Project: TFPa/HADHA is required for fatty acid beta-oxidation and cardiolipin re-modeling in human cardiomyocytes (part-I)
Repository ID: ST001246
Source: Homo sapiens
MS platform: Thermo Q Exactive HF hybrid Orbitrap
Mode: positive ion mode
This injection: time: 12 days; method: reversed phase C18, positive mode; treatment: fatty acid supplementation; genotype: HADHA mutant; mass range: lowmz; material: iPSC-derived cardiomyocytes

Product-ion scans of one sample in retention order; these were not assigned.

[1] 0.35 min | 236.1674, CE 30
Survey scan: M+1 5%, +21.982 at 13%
{"mz_values": [236.1678,219.0457,174.1187,171.1196,141.0006,135.0830,133.1044,105.0724,104.0707],
 "intensity_values": [4233,4417,358,2321,599,687,1582,373,10000]}

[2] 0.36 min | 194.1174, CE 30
{"mz_values": [194.1198,135.0441,98.0599],
 "intensity_values": [10000,3595,799]}

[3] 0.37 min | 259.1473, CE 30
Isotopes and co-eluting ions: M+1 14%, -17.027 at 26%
{"mz_values": [219.0458,164.9304,158.9714,105.1103,104.1069,82.9446,80.9479],
 "intensity_values": [2324,2412,1295,6007,1886,5716,10000]}

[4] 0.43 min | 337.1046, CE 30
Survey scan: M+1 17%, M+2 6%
{"mz_values": [337.1041,218.4353],
 "intensity_values": [10000,146]}

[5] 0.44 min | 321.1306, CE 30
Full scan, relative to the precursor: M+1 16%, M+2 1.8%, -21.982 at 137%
{"mz_values": [321.1306,80.2787],
 "intensity_values": [10000,107]}

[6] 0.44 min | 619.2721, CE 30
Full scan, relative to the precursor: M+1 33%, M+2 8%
{"mz_values": [321.1306,80.2788],
 "intensity_values": [10000,108]}

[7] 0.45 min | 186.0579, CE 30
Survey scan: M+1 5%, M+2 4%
{"mz_values": [186.0580,168.0474,106.0652,93.0572],
 "intensity_values": [10000,217,615,111]}

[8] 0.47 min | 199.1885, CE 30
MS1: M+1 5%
{"mz_values": [199.1886,123.0806,100.0756,84.9596,74.0964],
 "intensity_values": [10000,92,53,51,224]}

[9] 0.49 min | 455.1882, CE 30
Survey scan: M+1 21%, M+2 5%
{"mz_values": [455.3372,455.3073,455.1884,455.0376],
 "intensity_values": [64,69,10000,75]}

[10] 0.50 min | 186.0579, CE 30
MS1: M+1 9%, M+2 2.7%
{"mz_values": [186.0580,168.0476,106.0651,93.0573,84.9595],
 "intensity_values": [10000,199,611,106,53]}

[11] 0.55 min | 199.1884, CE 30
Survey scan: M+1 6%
{"mz_values": [199.1886,100.0756,74.0964],
 "intensity_values": [10000,101,215]}

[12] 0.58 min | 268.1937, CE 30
{"mz_values": [268.1927,253.1699,211.1229,184.0957,183.0922],
 "intensity_values": [9082,1305,10000,687,398]}

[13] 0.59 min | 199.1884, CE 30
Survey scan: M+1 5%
{"mz_values": [199.1886,100.0757,74.0965],
 "intensity_values": [10000,102,215]}

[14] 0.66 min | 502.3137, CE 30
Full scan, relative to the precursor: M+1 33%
{"mz_values": [135.0806,119.0855,88.1121,88.0759],
 "intensity_values": [123,564,10000,170]}

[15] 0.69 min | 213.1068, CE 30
{"mz_values": [177.9543,140.9999,88.0762,70.0363],
 "intensity_values": [6909,10000,7500,5947]}

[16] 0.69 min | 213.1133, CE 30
{"mz_values": [185.5210,141.0019,125.9972,80.7320,77.8393,73.5273],
 "intensity_values": [6274,10000,6812,6724,7012,6396]}

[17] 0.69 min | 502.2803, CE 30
{"mz_values": [135.0801,119.0855,88.1121,88.0760],
 "intensity_values": [126,698,10000,250]}

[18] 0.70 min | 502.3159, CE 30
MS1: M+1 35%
{"mz_values": [135.0800,119.0855,88.1121,88.0758],
 "intensity_values": [177,956,10000,283]}

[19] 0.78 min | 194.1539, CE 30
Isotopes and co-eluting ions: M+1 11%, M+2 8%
{"mz_values": [194.1539,135.0440,98.0601,84.0442],
 "intensity_values": [10000,634,112,95]}

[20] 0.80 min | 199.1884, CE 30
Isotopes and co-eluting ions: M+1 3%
{"mz_values": [199.1887,100.0758,80.9478,74.0965],
 "intensity_values": [10000,86,86,217]}

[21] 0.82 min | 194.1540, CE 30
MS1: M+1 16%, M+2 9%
{"mz_values": [194.1539,135.0440,98.0598],
 "intensity_values": [10000,637,133]}

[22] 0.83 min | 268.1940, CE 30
{"mz_values": [268.1924,253.1701,211.1230,184.0952,183.0911,167.0690,166.0653],
 "intensity_values": [10000,1523,9834,944,670,247,99]}

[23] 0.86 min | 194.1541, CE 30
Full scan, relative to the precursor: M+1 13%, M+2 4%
{"mz_values": [194.1539,135.0441,98.0598],
 "intensity_values": [10000,638,128]}

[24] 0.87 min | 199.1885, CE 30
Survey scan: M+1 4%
{"mz_values": [199.1887,74.0965],
 "intensity_values": [10000,190]}

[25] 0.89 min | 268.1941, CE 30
{"mz_values": [268.1921,253.1698,215.8071,211.1230,184.0952,183.0918,167.0685,166.0648],
 "intensity_values": [10000,1370,227,9878,1251,706,296,199]}

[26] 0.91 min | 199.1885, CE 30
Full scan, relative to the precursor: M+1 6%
{"mz_values": [199.1887,100.0757,80.9480,74.0963],
 "intensity_values": [10000,112,73,207]}

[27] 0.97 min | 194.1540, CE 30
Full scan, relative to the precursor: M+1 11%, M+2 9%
{"mz_values": [194.1538,135.0439,98.0599,84.0442],
 "intensity_values": [10000,723,108,83]}

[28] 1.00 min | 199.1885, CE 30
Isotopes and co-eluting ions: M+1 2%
{"mz_values": [199.1888,100.0753,80.9475,74.0965],
 "intensity_values": [10000,87,92,270]}

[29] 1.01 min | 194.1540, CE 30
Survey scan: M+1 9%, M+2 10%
{"mz_values": [194.1538,135.0440,98.0601],
 "intensity_values": [10000,634,163]}

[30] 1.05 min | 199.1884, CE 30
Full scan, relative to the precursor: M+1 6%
{"mz_values": [199.1886,100.0757,80.9481,74.0964],
 "intensity_values": [10000,103,106,197]}

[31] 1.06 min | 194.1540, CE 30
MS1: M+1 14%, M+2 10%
{"mz_values": [194.1538,135.0440,98.0596],
 "intensity_values": [10000,626,123]}

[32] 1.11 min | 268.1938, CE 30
{"mz_values": [268.1926,253.1698,211.1229,184.0952,183.0919,167.0685],
 "intensity_values": [7661,1309,10000,569,395,125]}

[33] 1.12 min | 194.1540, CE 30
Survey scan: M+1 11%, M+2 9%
{"mz_values": [194.1538,135.0441,98.0598],
 "intensity_values": [10000,554,109]}

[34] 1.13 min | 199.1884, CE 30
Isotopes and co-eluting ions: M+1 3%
{"mz_values": [199.1886,100.0757,80.9480,74.0966],
 "intensity_values": [10000,86,109,204]}

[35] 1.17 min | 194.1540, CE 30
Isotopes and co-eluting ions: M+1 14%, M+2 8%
{"mz_values": [194.1538,135.0441,98.0600],
 "intensity_values": [10000,617,145]}

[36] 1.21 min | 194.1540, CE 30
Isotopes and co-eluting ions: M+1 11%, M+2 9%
{"mz_values": [194.1539,135.0440,98.0600],
 "intensity_values": [10000,634,153]}

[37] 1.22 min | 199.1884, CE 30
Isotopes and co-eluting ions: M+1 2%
{"mz_values": [199.1887,100.0755,74.0964],
 "intensity_values": [10000,106,204]}

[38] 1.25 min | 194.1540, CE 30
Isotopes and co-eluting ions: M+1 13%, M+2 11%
{"mz_values": [194.1538,135.0440,98.0602],
 "intensity_values": [10000,686,160]}

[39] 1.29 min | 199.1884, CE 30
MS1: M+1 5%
{"mz_values": [199.1887,100.0756,80.9479,74.0964],
 "intensity_values": [10000,83,113,164]}

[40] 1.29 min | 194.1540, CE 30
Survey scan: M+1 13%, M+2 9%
{"mz_values": [194.1539,135.0440,98.0600],
 "intensity_values": [10000,652,166]}

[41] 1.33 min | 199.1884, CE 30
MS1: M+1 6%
{"mz_values": [199.1886,100.0753,80.9477,74.0965],
 "intensity_values": [10000,86,91,191]}

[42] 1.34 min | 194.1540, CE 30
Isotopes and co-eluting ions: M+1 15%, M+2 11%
{"mz_values": [194.1538,135.0439,98.0601],
 "intensity_values": [10000,608,153]}

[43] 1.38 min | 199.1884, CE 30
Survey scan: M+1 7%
{"mz_values": [199.1886,100.0756,74.0963],
 "intensity_values": [10000,52,174]}

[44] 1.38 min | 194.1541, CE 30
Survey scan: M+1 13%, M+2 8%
{"mz_values": [194.1538,135.0441,98.0601],
 "intensity_values": [10000,617,147]}

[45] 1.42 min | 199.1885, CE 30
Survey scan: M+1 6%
{"mz_values": [199.1886,115.0752,100.0753,80.9478,74.0964],
 "intensity_values": [10000,96,53,118,189]}

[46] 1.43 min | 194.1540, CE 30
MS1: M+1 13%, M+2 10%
{"mz_values": [194.1538,135.0439,98.0601],
 "intensity_values": [10000,661,114]}

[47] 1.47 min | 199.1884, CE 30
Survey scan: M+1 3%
{"mz_values": [199.1886,82.9447,80.9480,74.0965],
 "intensity_values": [10000,52,170,209]}

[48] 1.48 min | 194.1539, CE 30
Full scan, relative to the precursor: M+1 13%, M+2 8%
{"mz_values": [194.1538,135.0440,98.0600],
 "intensity_values": [10000,646,150]}

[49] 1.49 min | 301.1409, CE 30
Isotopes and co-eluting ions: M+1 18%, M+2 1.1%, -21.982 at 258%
{"mz_values": [301.1418,219.0355],
 "intensity_values": [10000,115]}

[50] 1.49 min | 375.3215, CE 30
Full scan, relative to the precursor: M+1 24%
{"mz_values": [219.0396,182.8585,155.1063,117.1097,88.0811,81.0698,77.8728],
 "intensity_values": [10000,6812,6831,5957,5801,7666,6572]}

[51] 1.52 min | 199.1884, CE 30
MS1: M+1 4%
{"mz_values": [199.1886,111.1167,82.9448,80.9476,74.0965],
 "intensity_values": [10000,110,50,126,236]}

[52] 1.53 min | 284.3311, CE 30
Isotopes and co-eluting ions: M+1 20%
{"mz_values": [284.3309,71.0845,71.0794],
 "intensity_values": [10000,77,102]}

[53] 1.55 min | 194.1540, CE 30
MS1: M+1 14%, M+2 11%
{"mz_values": [194.1538,135.0439,98.0600],
 "intensity_values": [10000,665,145]}

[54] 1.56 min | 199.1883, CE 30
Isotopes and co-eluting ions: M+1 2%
{"mz_values": [199.1886,111.1166,82.9449,80.9479,74.0964],
 "intensity_values": [10000,82,76,121,224]}

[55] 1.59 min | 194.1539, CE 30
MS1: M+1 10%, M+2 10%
{"mz_values": [194.1538,135.0440,98.0600],
 "intensity_values": [10000,672,154]}

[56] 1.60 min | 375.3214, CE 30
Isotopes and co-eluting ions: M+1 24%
{"mz_values": [240.0015,219.0475,173.1176,125.0956,113.8909,109.1014,80.9479],
 "intensity_values": [3911,10000,5229,4946,4692,6543,4636]}

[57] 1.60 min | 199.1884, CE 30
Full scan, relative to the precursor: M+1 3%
{"mz_values": [199.1887,100.0758,80.9478,74.0965],
 "intensity_values": [10000,85,89,216]}

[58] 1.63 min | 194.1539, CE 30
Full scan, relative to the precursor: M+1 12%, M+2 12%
{"mz_values": [194.1539,135.0439,98.0601],
 "intensity_values": [10000,593,145]}

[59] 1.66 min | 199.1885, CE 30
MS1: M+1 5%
{"mz_values": [199.1886,100.0755,83.0854,80.9480,74.0965],
 "intensity_values": [10000,107,83,96,243]}

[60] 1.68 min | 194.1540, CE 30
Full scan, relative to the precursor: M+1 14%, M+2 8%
{"mz_values": [194.1538,135.0439,98.0599],
 "intensity_values": [10000,652,122]}

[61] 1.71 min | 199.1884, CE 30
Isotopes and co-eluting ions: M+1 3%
{"mz_values": [199.1887,100.0760,80.9478,74.0965],
 "intensity_values": [10000,84,133,209]}

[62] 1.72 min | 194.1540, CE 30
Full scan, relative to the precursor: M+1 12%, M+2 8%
{"mz_values": [194.1538,135.0439,98.0604],
 "intensity_values": [10000,577,158]}

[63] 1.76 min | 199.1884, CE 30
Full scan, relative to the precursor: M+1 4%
{"mz_values": [199.1887,100.0755,82.9450,80.9477,74.0965],
 "intensity_values": [10000,86,50,133,202]}

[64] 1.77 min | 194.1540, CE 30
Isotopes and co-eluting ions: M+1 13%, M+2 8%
{"mz_values": [194.1538,135.0440,98.0601],
 "intensity_values": [10000,651,142]}

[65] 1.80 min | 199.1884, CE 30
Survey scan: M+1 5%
{"mz_values": [199.1886,100.0758,82.9450,80.9477,74.0965],
 "intensity_values": [10000,85,78,154,174]}

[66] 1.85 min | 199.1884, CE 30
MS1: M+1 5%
{"mz_values": [199.1887,100.0757,80.9477,74.0966],
 "intensity_values": [10000,100,159,184]}

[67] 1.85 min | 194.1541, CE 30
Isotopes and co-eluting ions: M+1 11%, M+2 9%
{"mz_values": [194.1539,135.0441,98.0602],
 "intensity_values": [10000,670,160]}

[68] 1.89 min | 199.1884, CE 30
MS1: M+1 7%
{"mz_values": [199.1886,100.0758,80.9480,74.0963],
 "intensity_values": [10000,115,167,206]}

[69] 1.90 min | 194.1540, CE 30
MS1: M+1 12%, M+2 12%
{"mz_values": [194.1538,135.0440,98.0599],
 "intensity_values": [10000,583,127]}

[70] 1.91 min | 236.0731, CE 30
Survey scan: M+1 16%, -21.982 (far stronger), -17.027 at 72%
{"mz_values": [236.0733,219.0479,171.1202,141.0007,135.0835,133.1042,104.0706],
 "intensity_values": [361,4236,1844,532,749,1284,10000]}

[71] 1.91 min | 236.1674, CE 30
{"mz_values": [236.1674,219.0450,219.0235,206.9233,171.1198,141.0001,137.9338,133.1041,131.0971,104.0705],
 "intensity_values": [4475,5122,847,384,1837,613,369,556,405,10000]}

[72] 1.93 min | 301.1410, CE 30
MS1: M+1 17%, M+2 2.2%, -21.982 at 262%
{"mz_values": [301.1417,213.8410],
 "intensity_values": [10000,333]}

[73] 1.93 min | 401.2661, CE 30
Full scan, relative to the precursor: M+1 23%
{"mz_values": [401.2661,304.1986,213.6057,213.5809,80.9476],
 "intensity_values": [10000,68,136,198,62]}

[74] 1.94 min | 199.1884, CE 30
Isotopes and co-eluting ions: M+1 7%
{"mz_values": [199.1886,100.0757,80.9479,74.0964],
 "intensity_values": [10000,88,124,229]}

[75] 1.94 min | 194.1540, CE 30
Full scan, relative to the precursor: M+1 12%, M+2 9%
{"mz_values": [194.1538,135.0440,98.0601],
 "intensity_values": [10000,612,115]}

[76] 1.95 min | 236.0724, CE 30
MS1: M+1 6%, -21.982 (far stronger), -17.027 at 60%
{"mz_values": [236.0685,219.0488,217.2754,171.1197,141.0000,135.0826,133.1039,104.0707],
 "intensity_values": [528,4600,1941,1758,613,645,1707,10000]}

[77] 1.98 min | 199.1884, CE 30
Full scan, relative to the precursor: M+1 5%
{"mz_values": [199.1886,100.0754,82.9449,80.9481,74.0965],
 "intensity_values": [10000,97,80,160,222]}

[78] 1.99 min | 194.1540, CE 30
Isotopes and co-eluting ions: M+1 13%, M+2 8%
{"mz_values": [194.1538,135.0440,98.0601],
 "intensity_values": [10000,587,149]}

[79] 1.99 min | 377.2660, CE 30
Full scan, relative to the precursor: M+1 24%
{"mz_values": [377.2660,310.8822,219.0382,164.9298,158.1472,156.1373,134.8925,89.0593,80.9476],
 "intensity_values": [10000,309,592,330,339,388,339,453,665]}

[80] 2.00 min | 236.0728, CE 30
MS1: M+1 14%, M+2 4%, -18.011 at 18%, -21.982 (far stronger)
{"mz_values": [219.0486,219.0281,207.9664,171.1200,141.0008,135.0844,133.1048,104.0705],
 "intensity_values": [4053,466,367,2424,560,457,1433,10000]}

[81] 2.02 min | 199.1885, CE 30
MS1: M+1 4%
{"mz_values": [199.1887,100.0757,83.0854,80.9477,74.0963],
 "intensity_values": [10000,81,83,185,266]}

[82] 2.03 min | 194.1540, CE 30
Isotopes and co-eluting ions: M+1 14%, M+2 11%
{"mz_values": [194.1537,135.0439,98.0599],
 "intensity_values": [10000,619,152]}

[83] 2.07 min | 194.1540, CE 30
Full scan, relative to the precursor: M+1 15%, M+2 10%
{"mz_values": [194.1539,135.0441,98.0601,84.0445],
 "intensity_values": [10000,607,152,71]}

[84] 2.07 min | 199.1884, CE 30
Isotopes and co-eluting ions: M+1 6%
{"mz_values": [199.1886,182.1539,100.0755,80.9479,74.0965],
 "intensity_values": [10000,177,88,84,202]}

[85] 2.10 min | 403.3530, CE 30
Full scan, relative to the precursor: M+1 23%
{"mz_values": [219.0541,163.1475,95.0856],
 "intensity_values": [7678,7348,10000]}

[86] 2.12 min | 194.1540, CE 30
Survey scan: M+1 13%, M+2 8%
{"mz_values": [194.1538,135.0440,98.0598,84.0444],
 "intensity_values": [10000,573,136,87]}

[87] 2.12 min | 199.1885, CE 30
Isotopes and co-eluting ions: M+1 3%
{"mz_values": [199.1886,100.0756,80.9477,74.0965],
 "intensity_values": [10000,103,129,168]}

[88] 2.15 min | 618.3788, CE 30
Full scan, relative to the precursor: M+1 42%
{"mz_values": [119.0853,88.1121],
 "intensity_values": [306,10000]}

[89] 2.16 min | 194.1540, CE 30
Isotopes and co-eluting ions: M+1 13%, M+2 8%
{"mz_values": [194.1538,135.0438,104.0704,98.0598],
 "intensity_values": [10000,638,89,129]}

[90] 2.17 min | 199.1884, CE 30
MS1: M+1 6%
{"mz_values": [199.1886,100.0757,80.9478,74.0964],
 "intensity_values": [10000,90,145,201]}

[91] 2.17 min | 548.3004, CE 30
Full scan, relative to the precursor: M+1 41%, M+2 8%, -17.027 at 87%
{"mz_values": [531.2795,397.1984,307.1166,263.1276,213.1760,213.1512,135.0800,133.0648,119.0856,111.0439],
 "intensity_values": [441,259,255,903,272,357,264,1315,10000,156]}

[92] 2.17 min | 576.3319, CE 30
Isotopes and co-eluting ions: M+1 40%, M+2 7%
{"mz_values": [531.2748,411.1787,397.1997,263.1287,135.0802,133.0648,129.0545,119.0855,111.0438,83.0493],
 "intensity_values": [811,190,173,1010,386,1260,167,10000,141,166]}

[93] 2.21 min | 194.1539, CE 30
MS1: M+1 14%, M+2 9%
{"mz_values": [194.1538,135.0439,98.0600],
 "intensity_values": [10000,550,140]}

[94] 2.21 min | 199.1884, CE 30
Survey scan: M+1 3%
{"mz_values": [199.1886,182.1541,83.0856,82.9448,80.9480,74.0965],
 "intensity_values": [10000,209,92,96,169,221]}

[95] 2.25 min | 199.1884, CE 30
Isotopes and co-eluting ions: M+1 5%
{"mz_values": [199.1886,83.0852,82.9448,80.9480,74.0966],
 "intensity_values": [10000,80,98,200,191]}

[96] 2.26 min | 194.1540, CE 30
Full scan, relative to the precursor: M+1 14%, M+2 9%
{"mz_values": [194.1538,135.0439,98.0600],
 "intensity_values": [10000,608,159]}

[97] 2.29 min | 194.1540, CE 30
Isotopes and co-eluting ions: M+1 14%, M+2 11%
{"mz_values": [194.1538,135.0441,98.0600,84.0442],
 "intensity_values": [10000,594,151,79]}

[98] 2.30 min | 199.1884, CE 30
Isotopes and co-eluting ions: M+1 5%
{"mz_values": [199.1886,100.0754,82.9447,80.9479,74.0965],
 "intensity_values": [10000,89,102,187,203]}

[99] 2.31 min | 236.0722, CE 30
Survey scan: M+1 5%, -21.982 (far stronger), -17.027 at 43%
{"mz_values": [219.0470,171.1196,140.9997,135.0836,133.1041,107.0524,104.0705,84.0210],
 "intensity_values": [5151,1726,635,623,571,410,10000,379]}

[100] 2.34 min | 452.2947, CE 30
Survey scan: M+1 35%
{"mz_values": [219.0536,89.0590,80.9477,72.2711],
 "intensity_values": [10000,7231,7778,4929]}
